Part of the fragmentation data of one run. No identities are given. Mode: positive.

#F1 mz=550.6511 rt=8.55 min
105.0691 94
107.9663 73
119.0901 149
121.0676 76
131.0916 64
137.0352 67
143.0861 64
147.1133 64
158.9749 85
190.0803 73
223.1493 88
247.0634 61
293.8029 64
295.1231 88
296.3229 171
297.3311 70
298.3410 999
299.3490 317

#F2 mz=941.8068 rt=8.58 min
105.0691 999
107.0836 203
109.1003 141
115.0544 130
117.0691 520
119.0834 864
128.0569 121
129.0684 222
130.0769 140
131.0846 584
133.1022 399
143.0837 243
145.1001 279
146.1000 131
147.1182 136
157.1023 118
159.1194 210
161.1363 150

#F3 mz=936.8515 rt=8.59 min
105.0691 896
107.0836 283
115.0566 103
117.0713 630
119.0856 999
121.0991 155
129.0684 334
131.0846 786
133.1046 388
135.1163 117
143.0861 245
145.1001 573
147.1158 177
157.1023 143
159.1194 300
161.1311 175
171.1196 182
173.1383 126

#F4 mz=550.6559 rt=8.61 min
103.0529 58
105.0628 51
107.0858 54
107.9641 107
109.1088 63
110.1027 63
117.0624 88
132.0962 68
143.0837 63
145.1026 68
153.1018 54
156.0909 54
238.2446 63
254.2775 51
296.3299 251
297.3275 95
298.3481 999
299.3384 197

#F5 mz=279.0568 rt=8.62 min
107.0032 118
115.0566 234
125.0188 164
126.0390 135
127.0563 205
128.0615 999
129.0661 234
133.0173 361
134.0955 151
141.0668 213
145.0262 224
152.0605 765
153.0663 541
154.0704 132
157.0203 283
170.0293 334
171.0366 145
183.0352 280

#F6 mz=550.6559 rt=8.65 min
102.0934 55
105.0691 50
107.9684 50
109.1024 43
119.0878 50
144.0938 55
147.1083 50
155.0701 43
166.0983 45
201.1627 55
202.1360 111
241.0065 68
242.1577 55
283.1347 81
296.3335 202
297.3099 108
298.3410 999
299.3384 139

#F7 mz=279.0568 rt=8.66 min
102.0459 205
107.0074 179
115.0566 484
126.0390 128
127.0540 185
128.0615 723
133.0220 379
139.0497 168
145.0213 114
151.0605 128
152.0605 999
153.0638 330
154.0704 114
157.0228 140
170.0320 313
171.0340 339
183.0352 319
201.0495 205

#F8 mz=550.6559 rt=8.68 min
119.0856 61
145.0705 65
147.1083 54
154.0831 54
157.0972 54
158.1041 56
186.0705 61
213.0127 74
223.2135 74
296.3264 380
297.3417 81
298.3445 999
299.3561 256
300.3588 58
370.4160 58
396.3650 76
450.2771 72
550.6539 177

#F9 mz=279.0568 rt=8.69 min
106.9990 251
115.0544 548
127.0586 268
128.0569 838
129.0707 455
133.0244 429
139.0522 264
141.0741 425
152.0630 999
153.0688 701
154.0780 251
157.0280 332
165.0663 200
166.0693 217
170.0266 578
171.0420 438
183.0380 187
199.0296 166

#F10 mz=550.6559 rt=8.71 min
107.0858 75
107.9726 45
109.0703 49
111.0645 41
115.0500 45
128.0638 40
133.0904 57
145.0976 45
155.0828 41
199.7953 58
212.1029 64
213.0127 53
296.3335 311
297.3417 70
298.3481 999
299.3419 124
438.1681 47
450.1772 45

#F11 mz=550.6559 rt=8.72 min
105.0691 72
107.9663 55
109.0297 43
109.9675 52
117.0757 41
146.0580 78
147.0860 49
157.1075 45
170.1948 40
200.1367 45
269.0943 38
296.3405 175
297.3275 106
298.3445 999
299.3561 134
300.3446 57
399.2093 58
417.8135 45

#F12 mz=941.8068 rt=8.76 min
105.0670 999
107.0879 294
107.9641 212
117.0691 738
119.0834 895
121.1013 231
129.0707 575
131.0869 906
133.0975 539
135.1139 212
145.1026 448
157.0972 275
158.9645 294
159.1194 305
161.1337 394
226.9585 350
325.2103 223
639.4335 234

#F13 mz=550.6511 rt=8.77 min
107.9641 82
115.0566 37
119.0856 45
131.0963 38
135.0521 54
158.0938 44
169.1101 77
221.8217 38
223.0974 49
241.0351 60
296.3299 171
297.3487 62
298.3410 999
299.3526 268
300.3623 64
312.1711 47
313.1189 38
371.3695 35

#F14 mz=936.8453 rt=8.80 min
105.0670 810
107.0879 267
117.0713 655
119.0878 808
121.1059 288
123.1181 172
128.0615 172
129.0730 332
131.0846 999
133.1070 479
135.1187 151
143.0837 209
145.0976 435
157.1049 207
159.1142 288
161.1363 214
171.1169 166
173.1329 164

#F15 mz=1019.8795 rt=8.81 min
105.0691 999
107.0815 318
115.0522 274
117.0691 573
119.0878 661
131.0893 749
133.1022 294
134.9974 407
135.1210 313
143.0788 441
145.1001 573
147.1108 353
159.1142 367
169.1048 211
243.9376 220
351.2219 264
691.4712 421
717.4940 367

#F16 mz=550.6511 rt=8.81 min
105.0670 28
107.9663 73
117.0713 30
119.0923 32
123.0841 25
128.0662 24
156.1625 27
189.1533 28
213.0217 27
236.1491 27
239.1013 40
280.8293 25
296.3335 266
297.3417 59
298.3445 999
299.3490 209
300.3340 37
394.4486 27

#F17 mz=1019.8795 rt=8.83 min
105.0691 999
117.0713 680
119.0856 900
129.0707 368
131.0822 972
133.0975 307
135.0021 587
143.0886 417
145.1001 626
155.0879 335
157.1049 291
169.1101 247
270.9805 434
351.2372 280
471.3407 280
665.1003 307
691.4658 379
692.4615 285

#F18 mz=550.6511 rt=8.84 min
107.9663 131
109.9697 33
111.9893 38
126.8788 39
143.0837 33
157.0921 38
213.0097 33
226.1670 33
258.2275 67
296.3299 186
297.3417 32
298.3481 999
299.3526 345
394.4283 45
396.2713 36
450.1859 32
453.4260 43
504.1650 32

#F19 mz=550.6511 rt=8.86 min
105.0670 38
107.0879 49
107.9705 103
120.0858 30
145.1075 29
173.0494 29
201.8161 32
238.2541 29
265.7917 29
270.0988 35
294.2766 32
296.3335 208
297.3346 60
298.3445 999
299.3561 193
361.1574 46
409.4577 36
415.0828 33

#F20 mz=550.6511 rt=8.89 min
107.9620 45
134.0979 21
135.8665 23
144.0865 19
145.0952 19
146.0060 25
155.0803 21
193.0168 21
282.2197 21
293.8380 30
296.3264 217
297.3381 40
298.3481 999
299.3455 192
300.3482 26
409.4701 27
438.1938 27
502.3474 26

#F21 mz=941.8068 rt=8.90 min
105.0691 534
107.0858 391
107.9663 550
109.1003 197
117.0713 658
119.0878 759
129.0661 252
131.0916 488
133.1046 449
135.0045 256
143.0910 252
145.1050 263
147.1158 337
158.9671 999
171.1142 256
175.9577 209
226.9523 933
243.9440 678

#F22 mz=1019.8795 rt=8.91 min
105.0670 686
109.1024 455
117.0691 999
119.0856 698
121.0968 360
127.0701 372
129.0754 514
131.0869 934
133.0975 290
134.9998 360
143.0837 278
145.1075 337
147.1133 266
157.1023 372
159.1168 408
226.9554 384
270.9872 290
691.4550 502

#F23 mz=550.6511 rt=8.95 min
107.9620 31
123.1249 31
134.0789 42
163.9719 40
164.1475 52
167.0834 35
172.1167 44
292.1184 40
293.8450 40
296.3299 180
297.3452 48
298.3481 999
299.3561 182
300.3446 53
352.3885 64
422.4729 44
424.3802 33
550.6491 75

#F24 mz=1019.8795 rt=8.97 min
105.0733 315
107.0879 381
117.0646 218
119.0811 291
129.0684 279
131.0846 272
134.9950 200
143.0910 502
145.1026 363
158.9645 497
216.9215 515
218.9180 266
226.9554 999
232.8904 279
270.9771 285
343.1359 212
357.1403 218
417.0903 200

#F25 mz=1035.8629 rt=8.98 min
116.8987 104
124.9273 114
139.9148 114
158.9620 194
216.9215 211
218.9211 560
226.9554 999
234.9056 101
242.9289 231
248.8709 117
276.9170 104
294.9333 124
357.1519 288
358.1580 104
362.9288 151
371.1645 101
373.1183 205
425.1350 261

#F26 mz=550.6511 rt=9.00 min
106.9482 38
155.0676 35
158.0706 35
172.0845 46
191.1339 35
194.9632 40
196.0045 38
199.2375 40
204.9881 60
234.9840 40
258.8855 44
291.8282 44
296.3370 183
297.3346 53
298.3481 999
299.3561 164
352.4039 49
422.4729 35

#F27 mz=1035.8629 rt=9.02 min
111.0818 151
115.0456 141
141.9138 146
158.9594 567
174.9305 231
216.9336 181
218.9241 377
226.9523 999
232.8998 135
234.9182 181
242.9289 171
357.1480 356
373.1144 286
374.2416 146
386.1662 156
388.1550 151
425.1434 216
733.4094 141

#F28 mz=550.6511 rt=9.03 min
100.0529 41
127.0724 108
156.0961 79
163.9902 79
214.0173 46
222.0748 43
229.8653 55
234.9777 43
252.0962 43
273.2452 43
291.8247 77
296.3335 183
297.3381 60
298.3481 999
299.3490 137
304.8613 103
354.1807 43
478.4525 62

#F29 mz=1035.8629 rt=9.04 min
127.0748 319
133.1022 150
159.9645 181
174.9495 175
197.0888 194
209.2104 212
216.9245 200
218.9180 462
226.9523 999
319.8857 231
357.1519 194
358.1386 169
387.1438 312
422.9104 194
425.1350 269
694.7841 181
786.9598 200
898.1135 156

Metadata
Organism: Gambierdiscus balechii
Strain: GtoxSAM092414
Material: dinoflagellate cell extract
Method: DDA UPLC-HRMS/MS
Dataset: Global mass spectrometric analysis reveals chemical diversity of secondary metabolites and 44-methylgambierone production in Philippine Gambierdiscus strains
